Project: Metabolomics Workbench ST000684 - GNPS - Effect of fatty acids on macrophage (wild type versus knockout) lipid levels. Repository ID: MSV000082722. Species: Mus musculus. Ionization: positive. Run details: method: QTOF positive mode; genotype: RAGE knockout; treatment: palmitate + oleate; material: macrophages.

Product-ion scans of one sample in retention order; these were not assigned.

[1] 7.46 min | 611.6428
88.113; 4 | 311.258; 31 | 312.262; 35 | 339.289; 31 | 340.294; 43 | 576.508; 100 | 594.516; 12 | 611.649; 8

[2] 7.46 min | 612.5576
88.114; 4 | 264.270; 2 | 311.259; 17 | 312.261; 26 | 313.266; 18 | 339.292; 16 | 340.293; 25 | 341.294; 22 | 524.532; 4 | 575.499; 2 | 576.521; 3 | 577.512; 100 | 577.561; 3 | 595.527; 12

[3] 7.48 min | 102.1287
58.069; 3 | 60.047; 72 | 60.084; 29 | 74.100; 2 | 84.081; 2 | 102.128; 100

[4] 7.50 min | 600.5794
273.303; 2 | 311.259; 28 | 313.275; 19 | 327.313; 6 | 329.327; 44 | 415.248; 3 | 565.538; 100 | 583.540; 4 | 600.574; 43

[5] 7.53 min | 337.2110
59.064; 100 | 81.072; 2 | 211.142; 5 | 254.149; 8 | 279.097; 10 | 302.202; 2 | 320.289; 2 | 337.216; 66

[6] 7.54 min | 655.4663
59.068; 4 | 313.269; 5 | 615.489; 3 | 655.470; 100

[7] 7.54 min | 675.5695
59.063; 22 | 197.134; 4 | 213.161; 6 | 295.224; 5 | 313.239; 7 | 313.256; 18 | 313.275; 6 | 328.323; 100 | 387.289; 86 | 388.305; 4 | 577.520; 22 | 640.577; 74 | 658.574; 81 | 658.608; 17

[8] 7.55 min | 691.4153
293.177; 3 | 301.148; 28 | 413.270; 100 | 550.497; 13 | 552.401; 4 | 576.492; 16 | 576.514; 6 | 631.445; 10 | 631.473; 7 | 663.488; 7 | 691.422; 23

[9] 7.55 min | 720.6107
59.064; 8 | 184.073; 17 | 329.326; 34 | 392.287; 16 | 392.302; 8 | 450.284; 5 | 452.317; 7 | 579.529; 100 | 579.562; 17 | 579.595; 6 | 605.518; 11 | 605.549; 17 | 685.565; 29 | 685.602; 10

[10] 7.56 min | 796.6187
184.072; 2 | 264.267; 6 | 591.572; 2 | 598.593; 3 | 613.536; 1 | 616.604; 11 | 634.612; 2 | 655.561; 17 | 737.545; 12 | 778.651; 28 | 787.645; 1 | 787.666; 1 | 796.619; 100

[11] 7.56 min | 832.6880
184.074; 14 | 612.610; 4 | 774.638; 100 | 803.117; 4 | 813.682; 3

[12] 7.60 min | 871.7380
184.073; 14 | 813.684; 100 | 814.683; 2 | 871.734; 16

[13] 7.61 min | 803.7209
184.073; 25 | 385.273; 2 | 420.324; 1 | 623.616; 3 | 640.623; 1 | 641.624; 9 | 760.541; 1 | 785.688; 1 | 785.721; 1 | 787.669; 1 | 793.677; 1 | 803.721; 100

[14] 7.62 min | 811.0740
184.074; 60 | 626.586; 21 | 627.586; 59 | 628.593; 34 | 630.622; 9 | 631.625; 11 | 648.631; 10 | 649.635; 17 | 652.602; 6 | 750.585; 21 | 751.580; 84 | 752.585; 100 | 776.596; 17 | 787.667; 59

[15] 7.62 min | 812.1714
184.073; 90 | 627.538; 70 | 628.594; 17 | 750.585; 22 | 751.572; 16 | 752.571; 17 | 753.585; 27 | 776.591; 20 | 777.602; 22 | 787.671; 64 | 788.674; 69 | 809.653; 100 | 810.656; 95 | 812.164; 38

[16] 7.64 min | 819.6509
184.073; 26 | 185.077; 6 | 604.607; 12 | 606.615; 7 | 612.612; 9 | 630.627; 8 | 634.584; 16 | 636.627; 35 | 640.617; 8 | 732.587; 7 | 760.620; 100 | 761.588; 92 | 790.117; 11 | 790.613; 6

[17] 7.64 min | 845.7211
184.073; 17 | 787.668; 100 | 845.718; 18

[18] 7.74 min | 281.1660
121.027; 4 | 122.030; 4 | 123.033; 3 | 149.023; 58 | 150.027; 79 | 151.028; 100 | 205.086; 3 | 206.090; 7 | 207.092; 19 | 281.165; 21

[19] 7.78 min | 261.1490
59.060; 13 | 98.977; 100 | 99.980; 47 | 140.963; 15 | 141.042; 24 | 141.049; 20 | 158.993; 16 | 160.035; 21 | 201.056; 23 | 222.911; 31 | 226.178; 19 | 227.191; 34 | 244.155; 19 | 249.836; 13

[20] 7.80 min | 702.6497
59.064; 8 | 184.073; 15 | 279.272; 5 | 313.273; 17 | 339.290; 71 | 364.262; 32 | 561.510; 12 | 561.529; 11 | 598.503; 6 | 684.583; 6 | 685.493; 4 | 685.561; 7 | 685.606; 23 | 702.648; 100

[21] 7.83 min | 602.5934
313.274; 71 | 314.278; 4 | 328.324; 4 | 329.328; 73 | 567.557; 100 | 585.570; 10 | 602.595; 22

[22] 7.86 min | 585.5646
257.246; 3 | 313.272; 100 | 329.327; 25 | 550.492; 3 | 551.502; 79 | 552.508; 2 | 567.554; 61 | 569.513; 4 | 585.567; 2

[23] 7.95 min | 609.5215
264.267; 2 | 279.320; 3 | 327.328; 4 | 339.296; 5 | 355.062; 3 | 574.558; 3 | 591.566; 4 | 591.632; 13 | 591.657; 3 | 592.379; 3 | 592.471; 6 | 592.559; 4 | 592.598; 8 | 609.527; 100

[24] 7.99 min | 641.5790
339.289; 18 | 340.294; 48 | 341.297; 57 | 342.300; 29 | 604.538; 6 | 605.541; 5 | 606.545; 100 | 624.557; 14 | 641.582; 44

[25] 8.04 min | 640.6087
339.291; 40 | 340.294; 67 | 341.297; 52 | 603.535; 4 | 604.540; 4 | 605.542; 100 | 623.554; 15

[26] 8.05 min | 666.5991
341.309; 1 | 342.311; 2 | 343.315; 2 | 551.503; 62 | 552.517; 1 | 631.560; 7 | 648.634; 2 | 649.563; 2 | 649.613; 2 | 666.598; 100

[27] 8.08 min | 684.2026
147.067; 1 | 207.032; 3 | 221.085; 5 | 266.999; 2 | 281.050; 3 | 295.102; 1 | 341.019; 16 | 355.071; 11 | 400.986; 1 | 429.089; 26 | 445.123; 1 | 489.052; 1 | 489.075; 1 | 684.207; 100

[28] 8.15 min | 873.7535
184.073; 15 | 815.700; 100 | 873.754; 18

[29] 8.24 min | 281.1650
121.028; 4 | 122.031; 4 | 123.033; 3 | 149.023; 39 | 150.026; 79 | 151.028; 100 | 205.084; 3 | 206.091; 6 | 207.092; 14 | 281.165; 23

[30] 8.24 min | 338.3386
59.063; 100 | 60.066; 19 | 60.083; 22 | 97.103; 6 | 107.087; 4 | 149.024; 8 | 255.147; 10 | 256.269; 8 | 279.157; 4 | 280.088; 3 | 303.304; 9 | 321.264; 3 | 321.308; 2 | 338.342; 93

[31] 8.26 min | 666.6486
239.232; 2 | 282.276; 2 | 300.295; 3 | 341.302; 4 | 342.308; 7 | 343.308; 2 | 363.288; 2 | 364.292; 4 | 365.297; 3 | 551.500; 100 | 630.611; 4 | 631.555; 13 | 648.627; 19 | 649.572; 8

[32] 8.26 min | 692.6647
59.063; 5 | 301.142; 14 | 302.143; 10 | 313.276; 4 | 314.277; 5 | 413.264; 33 | 414.268; 47 | 418.339; 4 | 419.344; 5 | 577.517; 100 | 616.595; 4 | 657.573; 16 | 675.486; 4 | 675.581; 18

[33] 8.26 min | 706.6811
59.063; 7 | 184.073; 5 | 329.329; 7 | 343.300; 2 | 417.325; 4 | 417.346; 2 | 591.540; 1 | 629.550; 2 | 630.622; 3 | 671.587; 1 | 671.615; 5 | 689.620; 10 | 689.652; 3 | 706.674; 100

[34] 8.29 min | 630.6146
264.268; 2 | 266.283; 3 | 268.297; 2 | 313.274; 4 | 328.329; 2 | 329.329; 26 | 341.305; 29 | 357.358; 5 | 557.494; 1 | 557.527; 2 | 595.586; 60 | 612.603; 7 | 613.601; 4 | 630.613; 100

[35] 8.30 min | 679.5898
59.064; 3 | 361.138; 2 | 399.120; 7 | 455.181; 17 | 495.273; 3 | 511.240; 100 | 567.303; 38 | 607.396; 7 | 623.370; 42 | 644.562; 3 | 644.590; 4 | 662.472; 2 | 663.447; 10

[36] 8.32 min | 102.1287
58.069; 4 | 60.047; 62 | 60.083; 26 | 74.098; 3 | 84.080; 3 | 102.128; 100

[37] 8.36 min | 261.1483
98.975; 100 | 99.043; 11 | 99.979; 27 | 140.001; 55 | 141.000; 13 | 158.999; 23 | 159.035; 23 | 160.008; 19 | 160.035; 30 | 174.110; 15 | 201.028; 10 | 201.060; 10 | 226.177; 22 | 261.148; 39

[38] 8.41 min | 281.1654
121.028; 2 | 122.033; 3 | 123.035; 4 | 149.023; 46 | 150.026; 50 | 151.028; 100 | 205.083; 4 | 206.090; 6 | 207.092; 14 | 281.166; 20

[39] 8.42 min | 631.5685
252.269; 11 | 253.272; 8 | 264.269; 100 | 265.272; 79 | 282.280; 18 | 283.283; 14 | 389.302; 2 | 601.610; 13 | 613.611; 50 | 629.603; 2

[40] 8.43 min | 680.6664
59.063; 16 | 264.265; 2 | 321.210; 1 | 322.208; 1 | 381.301; 2 | 439.206; 1 | 495.265; 5 | 551.328; 6 | 604.601; 6 | 607.389; 7 | 620.506; 1 | 622.606; 1 | 663.453; 27 | 680.663; 100

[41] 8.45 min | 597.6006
265.258; 2 | 313.274; 13 | 329.328; 19 | 339.290; 100 | 340.293; 27 | 563.537; 61 | 579.532; 3 | 579.593; 96 | 580.543; 7 | 581.551; 31 | 597.603; 35

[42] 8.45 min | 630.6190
252.269; 6 | 264.269; 43 | 282.279; 9 | 600.605; 4 | 612.608; 15 | 628.605; 1 | 630.612; 100

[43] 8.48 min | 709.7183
59.064; 2 | 88.114; 19 | 264.269; 3 | 586.569; 1 | 590.556; 2 | 604.605; 13 | 622.600; 3 | 622.627; 3 | 630.605; 2 | 632.629; 4 | 636.429; 1 | 646.661; 2 | 664.635; 1 | 709.712; 100

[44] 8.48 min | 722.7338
59.063; 8 | 321.210; 3 | 369.345; 2 | 579.351; 2 | 605.599; 3 | 607.567; 5 | 631.620; 9 | 646.664; 3 | 649.630; 3 | 662.502; 2 | 663.450; 2 | 687.644; 3 | 705.501; 31 | 722.729; 100

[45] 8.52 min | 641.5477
339.290; 10 | 340.293; 11 | 341.306; 11 | 342.309; 12 | 605.552; 2 | 606.556; 100 | 623.621; 3 | 624.569; 5

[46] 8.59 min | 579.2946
301.142; 100 | 579.291; 19

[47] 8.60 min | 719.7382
88.112; 24 | 184.069; 2 | 577.504; 2 | 577.522; 3 | 578.520; 39 | 604.540; 56 | 605.542; 2 | 618.616; 7 | 632.630; 13 | 651.642; 4 | 659.581; 5 | 702.515; 6 | 717.446; 3 | 719.737; 100

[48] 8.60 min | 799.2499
59.063; 9 | 149.023; 8 | 184.070; 6 | 261.139; 3 | 391.280; 25 | 392.284; 30 | 600.502; 9 | 614.512; 3 | 614.582; 7 | 657.571; 4 | 739.444; 7 | 756.514; 4 | 781.716; 5 | 799.246; 100

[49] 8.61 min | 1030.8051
339.287; 18 | 577.520; 100 | 603.537; 11 | 623.503; 2 | 995.768; 5 | 1013.775; 8 | 1030.802; 70

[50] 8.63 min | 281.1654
121.030; 3 | 122.032; 4 | 123.035; 3 | 149.023; 49 | 150.026; 89 | 151.028; 100 | 205.086; 4 | 206.089; 9 | 207.093; 16 | 281.166; 30

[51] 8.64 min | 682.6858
59.063; 8 | 88.114; 9 | 496.270; 11 | 497.258; 8 | 553.331; 11 | 567.552; 31 | 567.577; 7 | 609.394; 9 | 609.432; 10 | 619.622; 55 | 637.647; 19 | 647.583; 20 | 665.456; 100 | 665.601; 11

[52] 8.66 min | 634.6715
250.250; 6 | 268.265; 6 | 268.317; 13 | 280.322; 29 | 291.240; 6 | 318.288; 5 | 366.302; 5 | 391.323; 6 | 392.333; 7 | 394.333; 7 | 616.570; 8 | 616.662; 73 | 617.411; 7 | 634.667; 100

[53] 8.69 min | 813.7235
184.073; 21 | 207.997; 3 | 264.269; 4 | 512.416; 13 | 530.429; 41 | 540.453; 10 | 558.465; 45 | 627.530; 3 | 628.537; 31 | 629.565; 3 | 633.636; 11 | 795.694; 23 | 796.693; 100 | 797.702; 3

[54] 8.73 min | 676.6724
343.299; 14 | 390.308; 2 | 391.316; 3 | 417.337; 44 | 419.352; 10 | 641.586; 39 | 659.598; 100

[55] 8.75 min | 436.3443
149.024; 34 | 167.035; 6 | 217.054; 8 | 261.046; 21 | 279.155; 6 | 349.221; 4 | 353.183; 4 | 376.267; 4 | 377.126; 31 | 391.281; 43 | 401.220; 5 | 419.300; 5 | 419.373; 5 | 436.342; 100

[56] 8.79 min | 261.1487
98.975; 100 | 99.979; 32 | 140.002; 39 | 141.006; 19 | 156.973; 10 | 158.996; 22 | 159.031; 33 | 159.045; 14 | 160.034; 16 | 201.033; 11 | 201.056; 22 | 208.178; 11 | 226.153; 26 | 244.122; 24

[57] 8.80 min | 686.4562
149.022; 26 | 167.032; 7 | 205.084; 7 | 261.151; 3 | 279.159; 29 | 391.283; 100 | 408.311; 3 | 613.569; 2 | 651.640; 3

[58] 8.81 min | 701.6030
255.215; 30 | 311.230; 15 | 312.242; 14 | 389.320; 22 | 415.323; 49 | 416.326; 76 | 557.443; 12 | 581.544; 19 | 603.530; 100 | 683.580; 20 | 683.635; 10 | 684.583; 30 | 684.615; 34 | 684.650; 11

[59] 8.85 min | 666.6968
59.063; 3 | 268.321; 4 | 279.320; 2 | 280.322; 39 | 298.333; 7 | 551.504; 11 | 618.683; 3 | 630.677; 12 | 648.690; 100 | 666.695; 38

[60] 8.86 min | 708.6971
59.063; 27 | 264.267; 2 | 409.333; 1 | 603.531; 1 | 614.625; 1 | 632.632; 11 | 650.639; 3 | 706.445; 2 | 708.697; 100
